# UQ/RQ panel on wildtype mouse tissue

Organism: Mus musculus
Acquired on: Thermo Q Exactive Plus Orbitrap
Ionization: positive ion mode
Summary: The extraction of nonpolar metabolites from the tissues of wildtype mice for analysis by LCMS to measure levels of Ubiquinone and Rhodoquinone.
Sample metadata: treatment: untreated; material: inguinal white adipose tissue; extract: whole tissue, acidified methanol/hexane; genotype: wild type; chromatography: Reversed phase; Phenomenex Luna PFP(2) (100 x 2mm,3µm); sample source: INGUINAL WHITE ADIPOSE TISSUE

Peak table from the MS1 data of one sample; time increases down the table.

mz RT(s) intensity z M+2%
717.5 268 2.6e4 - -
872.7 268 2.5e4 - -
621.4 268 4.1e4 1 -
810.7 268 3.3e4 - -
687.6 268 3.0e4 - -
610.6 268 2.5e4 - -
762.7 268 1.9e4 - -
848.6 268 1.9e4 - -
630.8 268 1.3e4 - -
621.5 268 1.2e4 - -
709.6 268 9.8e3 - -
744.6 269 3.5e4 - -
642.5 269 3.0e4 - -
731.5 269 2.8e4 - -
795.7 269 2.3e4 - -
639.4 269 3.4e4 - -
650.5 269 2.9e4 - -
738.6 269 2.8e4 - -
624.6 269 2.5e4 - -
751.7 269 2.4e4 - -
604.6 269 2.4e4 - -
734.6 269 1.3e4 - -
633.5 270 4.3e4 - -
752.7 270 4.1e4 - -
774.6 270 3.9e4 - -
629.5 270 3.5e4 - -
736.7 270 3.4e4 1 -
678.6 270 3.1e4 1 -
620.0 270 2.7e4 - -
764.7 270 2.5e4 - -
692.6 270 2.5e4 - -
717.6 270 2.4e4 - -
681.6 270 2.4e4 - -
632.9 270 2.3e4 - -
631.6 270 1.6e4 - -
704.6 270 1.5e4 - -
607.0 270 1.4e4 - -
614.5 271 4.5e4 - -
613.5 271 4.4e4 - -
743.6 271 2.7e4 - -
645.0 271 1.1e4 - -
685.6 271 4.3e4 - -
646.5 271 3.5e4 1 -
689.5 271 3.4e4 - -
623.5 271 2.1e4 - -
606.5 271 1.4e4 - -
777.7 271 1.1e4 - -
728.6 272 4.3e4 - -
629.5 272 4.2e4 - -
653.5 272 4.0e4 - -
749.5 272 3.9e4 - -
613.5 272 3.9e4 - -
725.5 272 3.9e4 - -
731.5 272 3.8e4 - -
628.5 272 3.7e4 - -
762.6 272 3.7e4 - -
878.7 272 3.6e4 - -
990.8 272 3.4e4 1 -
738.7 272 3.3e4 - -
763.5 272 3.2e4 - -
668.5 272 3.1e4 - -
699.5 272 3.0e4 - -
662.6 272 2.9e4 - -
712.6 272 2.8e4 - -
667.5 272 2.8e4 1 -
710.6 272 2.7e4 - -
834.6 272 2.5e4 - -
711.6 272 2.5e4 - -
847.6 272 2.4e4 - -
979.8 272 1.8e4 - -
862.7 272 1.7e4 - -
734.6 272 1.3e4 - -
724.6 273 4.5e4 1 -
946.8 273 4.4e4 - -
741.6 273 4.4e4 - -
796.7 273 4.4e4 - -
756.6 273 4.2e4 - -
842.7 273 4.1e4 - -
729.6 273 3.5e4 - -
820.7 273 3.3e4 1 -
682.6 273 2.9e4 - -
697.5 273 2.8e4 - -
972.7 273 2.7e4 - -
900.8 273 2.7e4 - -
992.8 273 2.5e4 1 -
711.6 273 2.3e4 - -
875.6 273 2.3e4 1 -
994.8 273 2.3e4 1 -
982.7 273 2.2e4 - -
996.8 273 2.2e4 1 -
669.5 273 2.1e4 - -
974.7 273 2.1e4 - -
986.7 273 2.1e4 - -
748.6 273 1.9e4 - -
988.7 273 1.8e4 - -
627.5 273 1.5e4 - -
980.3 273 1.4e4 1 -
982.3 273 1.2e4 - -
646.7 273 1.0e4 - -
750.7 273 4.5e4 - -
703.6 273 4.4e4 - -
755.6 273 3.9e4 - -
877.7 273 3.5e4 - -
879.7 273 3.5e4 - -
776.7 273 2.8e4 - -
779.6 273 1.9e4 - -
640.5 273 1.6e4 - -
735.6 273 1.1e4 - -
665.5 274 4.0e4 - -
690.6 274 1.9e4 - -
723.6 274 1.7e4 - -
613.6 274 1.7e4 - -
695.6 274 1.1e4 - -
724.5 274 4.0e4 1 -
706.6 274 3.9e4 1 -
852.7 274 3.3e4 - -
834.7 275 2.7e4 1 -
753.7 275 1.2e4 - -
727.6 276 4.1e4 - -
764.7 276 4.0e4 - -
791.6 276 3.8e4 - -
722.6 276 3.7e4 - -
824.7 276 2.3e4 - -
666.7 276 1.6e4 - -
995.8 276 1.3e4 - -
726.6 277 4.6e4 - -
662.6 277 4.6e4 - -
696.6 277 4.1e4 - -
778.6 277 3.3e4 - -
715.6 277 2.6e4 - -
609.0 277 2.1e4 - -
834.7 277 1.5e4 - -
640.6 277 1.4e4 - -
610.0 277 1.4e4 - -
774.6 277 3.8e4 - -
720.6 277 3.1e4 - -
973.7 277 3.0e4 - -
947.7 277 2.9e4 - -
918.2 277 2.6e4 1 -
688.6 277 2.6e4 - -
626.6 277 2.2e4 - -
631.6 277 1.7e4 - -
683.4 277 1.5e4 - -
738.7 277 1.4e4 - -
642.0 277 1.0e4 - -
698.7 277 9.6e3 - -
614.6 278 4.3e4 - -
622.5 278 4.3e4 - -
903.7 278 4.2e4 1 -
845.6 278 3.2e4 1 -
656.0 278 2.2e4 - -
643.0 278 1.9e4 - -
823.7 278 1.8e4 - -
655.0 278 1.6e4 - -
970.7 279 3.8e4 - -
829.6 279 3.3e4 - -
757.6 279 3.2e4 - -
747.5 279 2.6e4 - -
849.7 279 2.2e4 - -
668.0 279 1.1e4 - -
768.6 279 3.8e4 - -
769.6 279 3.5e4 - -
850.7 279 2.8e4 - -
694.5 279 2.6e4 - -
650.6 279 2.4e4 - -
862.7 279 1.7e4 - -
692.6 279 1.3e4 - -
707.5 280 4.6e4 - -
778.7 280 4.5e4 1 -
836.7 280 3.3e4 - -
628.5 280 3.0e4 - -
651.5 280 2.7e4 - -
783.6 280 2.7e4 - -
743.6 280 2.4e4 - -
746.7 280 1.9e4 - -
730.4 280 1.6e4 - -
645.4 281 4.5e4 - -
644.6 281 4.3e4 1 -
877.7 281 3.4e4 - -
980.8 281 3.0e4 - -
849.6 281 2.6e4 1 -
804.7 281 2.4e4 - -
950.7 281 4.6e4 - -
670.4 281 3.8e4 - -
676.6 281 3.5e4 1 -
796.6 281 2.7e4 - -
682.8 281 1.2e4 - -
765.4 282 3.9e4 - -
810.4 282 3.9e4 - -
712.4 282 3.8e4 - -
662.4 282 3.2e4 - -
633.4 282 2.7e4 - -
821.6 282 2.6e4 - -
855.3 282 1.7e4 1 -
714.7 282 1.0e4 - -
811.6 282 3.4e4 1 -
741.6 282 2.7e4 - -
605.4 282 1.5e4 - -
834.6 283 4.7e4 - -
760.7 283 1.5e4 - -
